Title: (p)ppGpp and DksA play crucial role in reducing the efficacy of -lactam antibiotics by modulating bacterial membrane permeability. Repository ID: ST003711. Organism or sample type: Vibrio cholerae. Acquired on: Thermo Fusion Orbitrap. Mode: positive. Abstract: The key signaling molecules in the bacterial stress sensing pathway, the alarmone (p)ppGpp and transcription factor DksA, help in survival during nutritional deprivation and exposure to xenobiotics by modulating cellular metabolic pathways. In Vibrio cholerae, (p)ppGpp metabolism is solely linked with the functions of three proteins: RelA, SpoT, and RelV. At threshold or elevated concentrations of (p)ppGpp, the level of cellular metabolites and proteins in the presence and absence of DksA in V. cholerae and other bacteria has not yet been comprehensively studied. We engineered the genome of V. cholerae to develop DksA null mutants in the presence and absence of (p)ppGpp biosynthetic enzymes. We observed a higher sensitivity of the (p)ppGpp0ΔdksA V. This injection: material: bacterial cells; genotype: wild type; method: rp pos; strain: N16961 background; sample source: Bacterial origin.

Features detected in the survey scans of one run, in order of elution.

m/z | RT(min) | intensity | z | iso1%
307.1123 | 4.00 | 6.2e3 | - | -
268.1041 | 4.03 | 3.4e4 | - | -
161.1172 | 4.03 | 6.6e3 | - | -
239.0762 | 4.03 | 5.0e3 | - | -
276.1190 | 4.06 | 2.8e4 | - | -
260.1605 | 4.06 | 1.1e4 | - | -
176.0554 | 4.06 | 9.0e3 | - | -
165.1386 | 4.06 | 5.7e3 | - | -
173.0785 | 4.09 | 3.2e4 | - | -
151.0965 | 4.09 | 1.8e4 | - | -
164.9801 | 4.09 | 1.2e4 | - | -
328.1504 | 4.09 | 1.0e4 | - | -
332.2797 | 4.09 | 6.4e3 | - | -
132.9982 | 4.09 | 6.2e3 | - | -
95.0492 | 4.09 | 5.7e3 | - | -
236.2090 | 4.09 | 5.4e3 | - | -
144.1019 | 4.09 | 5.2e3 | - | -
212.0894 | 4.12 | 4.5e4 | - | -
468.1020 | 4.12 | 7.4e3 | - | -
664.2308 | 4.15 | 2.4e4 | - | -
502.1103 | 4.15 | 1.1e4 | - | -
498.1392 | 4.15 | 8.9e3 | - | -
210.1125 | 4.15 | 7.6e3 | - | -
133.9597 | 4.15 | 6.6e3 | - | -
521.1363 | 4.15 | 5.1e3 | - | -
486.0633 | 4.18 | 2.5e4 | - | -
120.9808 | 4.18 | 1.6e4 | - | -
161.0961 | 4.18 | 8.5e3 | - | -
133.9661 | 4.18 | 6.4e3 | - | -
208.1777 | 4.18 | 6.2e3 | - | -
80.9480 | 4.18 | 5.9e3 | - | -
405.1246 | 4.20 | 9.8e3 | - | -
269.0745 | 4.20 | 6.2e3 | - | -
356.1201 | 4.23 | 3.0e4 | - | -
243.1955 | 4.23 | 5.6e3 | - | -
357.0670 | 4.23 | 5.4e3 | - | -
226.0975 | 4.23 | 5.4e3 | - | -
362.1388 | 4.23 | 4.9e3 | - | -
141.0910 | 4.26 | 2.0e4 | - | -
227.0639 | 4.26 | 1.3e4 | - | -
393.0833 | 4.26 | 1.0e4 | - | -
455.4072 | 4.26 | 9.7e3 | - | -
328.1140 | 4.26 | 8.9e3 | - | -
127.9794 | 4.26 | 8.3e3 | - | -
241.2049 | 4.26 | 6.6e3 | - | -
211.1329 | 4.26 | 6.6e3 | - | -
117.1023 | 4.26 | 5.2e3 | - | -
288.0537 | 4.29 | 4.7e4 | - | -
590.6706 | 4.29 | 1.8e4 | - | -
442.3011 | 4.29 | 7.6e3 | - | -
222.1125 | 4.29 | 7.6e3 | - | -
197.1147 | 4.29 | 6.3e3 | - | -
208.0029 | 4.29 | 6.1e3 | - | -
351.0412 | 4.32 | 2.6e4 | - | -
345.2133 | 4.32 | 1.4e4 | - | -
444.0672 | 4.32 | 1.0e4 | - | -
205.0819 | 4.32 | 8.0e3 | - | -
213.2213 | 4.32 | 5.8e3 | - | -
90.9478 | 4.32 | 5.4e3 | - | -
635.6281 | 4.35 | 3.8e4 | - | -
630.6513 | 4.35 | 2.1e4 | - | -
646.6194 | 4.35 | 1.3e4 | - | -
256.1601 | 4.35 | 6.3e3 | - | -
186.0761 | 4.38 | 4.3e4 | - | -
609.6575 | 4.38 | 3.3e4 | - | -
627.6428 | 4.38 | 2.6e4 | - | -
355.1977 | 4.38 | 2.4e4 | - | -
138.0550 | 4.38 | 2.0e4 | - | -
208.1332 | 4.38 | 2.0e4 | - | -
129.0545 | 4.38 | 1.1e4 | - | -
363.1399 | 4.38 | 9.7e3 | - | -
145.0859 | 4.38 | 6.3e3 | - | -
215.1390 | 4.41 | 3.8e4 | - | -
161.9814 | 4.41 | 2.0e4 | - | -
192.1383 | 4.41 | 1.0e4 | - | -
448.0866 | 4.44 | 2.1e4 | - | -
344.1453 | 4.44 | 1.0e4 | - | -
494.1441 | 4.44 | 9.9e3 | - | -
218.1832 | 4.44 | 5.8e3 | - | -
331.2844 | 4.44 | 5.0e3 | - | -
111.0554 | 4.50 | 6.7e3 | - | -
239.1489 | 4.50 | 6.2e3 | - | -
212.0530 | 4.53 | 3.9e4 | - | -
127.0503 | 4.53 | 2.8e4 | - | -
190.0710 | 4.53 | 1.2e4 | - | -
218.2196 | 4.53 | 9.0e3 | - | -
455.4072 | 4.53 | 8.5e3 | - | -
299.1264 | 4.53 | 8.0e3 | - | -
116.0165 | 4.53 | 7.5e3 | - | -
237.0793 | 4.56 | 4.6e4 | - | -
241.1799 | 4.56 | 7.2e3 | - | -
248.9674 | 4.56 | 6.7e3 | - | -
243.2319 | 4.56 | 6.7e3 | - | -
117.1023 | 4.56 | 6.2e3 | - | -
88.9685 | 4.56 | 5.8e3 | - | -
403.2301 | 4.59 | 3.0e4 | - | -
332.1816 | 4.59 | 2.7e4 | - | -
256.0792 | 4.59 | 9.0e3 | - | -
238.0789 | 4.59 | 8.5e3 | - | -
121.0077 | 4.62 | 4.2e4 | - | -
452.1334 | 4.62 | 1.1e4 | - | -
318.2024 | 4.65 | 2.9e4 | - | -
225.1850 | 4.65 | 8.0e3 | - | -
237.1831 | 4.65 | 7.5e3 | - | -
241.2050 | 4.65 | 6.7e3 | - | -
235.1904 | 4.65 | 5.3e3 | - | -
521.1363 | 4.65 | 5.2e3 | - | -
181.9872 | 4.68 | 3.8e4 | - | -
147.0139 | 4.68 | 1.5e4 | - | -
316.1333 | 4.68 | 7.9e3 | - | -
468.1022 | 4.68 | 5.9e3 | - | -
307.1123 | 4.71 | 6.3e3 | - | -
189.1122 | 4.71 | 5.3e3 | - | -
141.0910 | 4.74 | 2.1e4 | - | -
390.1115 | 4.74 | 7.6e3 | - | -
205.0119 | 4.74 | 6.2e3 | - | -
165.0910 | 4.77 | 2.3e4 | - | -
100.0758 | 4.77 | 1.9e4 | - | -
348.1767 | 4.77 | 1.8e4 | - | -
349.1977 | 4.80 | 2.5e4 | - | -
203.1642 | 4.80 | 1.4e4 | - | -
362.1382 | 4.80 | 1.2e4 | - | -
211.2056 | 4.80 | 8.3e3 | - | -
222.1489 | 4.80 | 8.1e3 | - | -
151.9746 | 4.80 | 7.3e3 | - | -
88.9685 | 4.80 | 5.8e3 | - | -
173.0288 | 4.83 | 1.4e4 | - | -
115.0391 | 4.83 | 1.4e4 | - | -
141.0659 | 4.83 | 1.0e4 | - | -
280.0967 | 4.83 | 6.7e3 | - | -
164.1362 | 4.83 | 6.3e3 | - | -
208.1777 | 4.83 | 5.7e3 | - | -
271.0327 | 4.85 | 4.2e4 | - | -
474.1177 | 4.85 | 3.8e4 | - | -
320.1816 | 4.85 | 3.6e4 | - | -
120.9809 | 4.85 | 1.8e4 | - | -
400.1463 | 4.85 | 1.8e4 | - | -
317.1821 | 4.85 | 1.2e4 | - | -
317.0293 | 4.85 | 9.4e3 | - | -
297.1057 | 4.85 | 8.7e3 | - | -
392.2878 | 4.85 | 6.7e3 | - | -
655.2259 | 4.85 | 6.3e3 | - | -
348.6820 | 4.88 | 3.0e4 | - | -
398.1308 | 4.88 | 2.1e4 | - | -
278.1348 | 4.88 | 1.5e4 | - | -
275.1238 | 4.88 | 1.3e4 | - | -
201.1121 | 4.88 | 6.9e3 | - | -
195.1228 | 4.92 | 4.0e4 | - | -
286.1763 | 4.92 | 1.4e4 | - | -
129.0546 | 4.92 | 1.3e4 | - | -
123.0442 | 4.94 | 3.1e4 | - | -
348.1595 | 4.94 | 1.4e4 | - | -
155.0703 | 4.94 | 1.2e4 | - | -
141.0547 | 4.94 | 9.0e3 | - | -
193.1223 | 4.94 | 8.6e3 | - | -
128.1152 | 4.94 | 5.3e3 | - | -
290.1348 | 4.97 | 1.1e4 | - | -
125.1325 | 4.97 | 6.2e3 | - | -
267.0588 | 4.97 | 6.2e3 | - | -
295.0902 | 5.00 | 1.5e4 | - | -
456.0461 | 5.00 | 1.4e4 | - | -
273.1082 | 5.00 | 1.2e4 | - | -
356.0697 | 5.00 | 5.6e3 | - | -
194.1468 | 5.00 | 5.4e3 | - | -
318.1659 | 5.03 | 3.0e4 | - | -
316.6844 | 5.03 | 2.2e4 | - | -
372.1058 | 5.03 | 1.9e4 | - | -
185.0421 | 5.03 | 1.0e4 | - | -
280.9937 | 5.03 | 8.9e3 | - | -
237.1851 | 5.03 | 6.9e3 | - | -
213.2213 | 5.03 | 5.4e3 | - | -
164.9481 | 5.03 | 5.3e3 | - | -
259.1904 | 5.06 | 5.4e3 | - | -
304.1869 | 5.09 | 2.2e4 | - | -
300.1919 | 5.09 | 2.2e4 | - | -
332.1817 | 5.09 | 1.7e4 | - | -
546.2409 | 5.09 | 1.3e4 | - | -
183.1014 | 5.12 | 1.2e4 | - | -
141.0910 | 5.15 | 2.1e4 | - | -
404.1268 | 5.15 | 1.3e4 | - | -
370.1222 | 5.15 | 9.9e3 | - | -
348.1402 | 5.15 | 7.4e3 | - | -
521.1361 | 5.15 | 7.2e3 | - | -
281.0514 | 5.15 | 6.1e3 | - | -
100.0394 | 5.15 | 5.5e3 | - | -
401.7373 | 5.18 | 2.3e4 | - | -
315.1550 | 5.21 | 1.3e4 | - | -
325.1028 | 5.21 | 1.0e4 | - | -
479.1434 | 5.21 | 6.3e3 | - | -
225.1851 | 5.24 | 8.2e3 | - | -
730.2427 | 5.27 | 4.8e4 | - | -
169.0471 | 5.30 | 2.9e4 | - | -
139.0182 | 5.30 | 2.5e4 | - | -
345.0430 | 5.30 | 1.4e4 | - | -
340.0876 | 5.30 | 8.2e3 | - | -
252.1887 | 5.30 | 6.4e3 | - | -
83.0493 | 5.30 | 6.0e3 | - | -
144.1020 | 5.30 | 5.1e3 | - | -
922.3889 | 5.33 | 3.5e4 | - | -
300.1918 | 5.33 | 3.1e4 | - | -
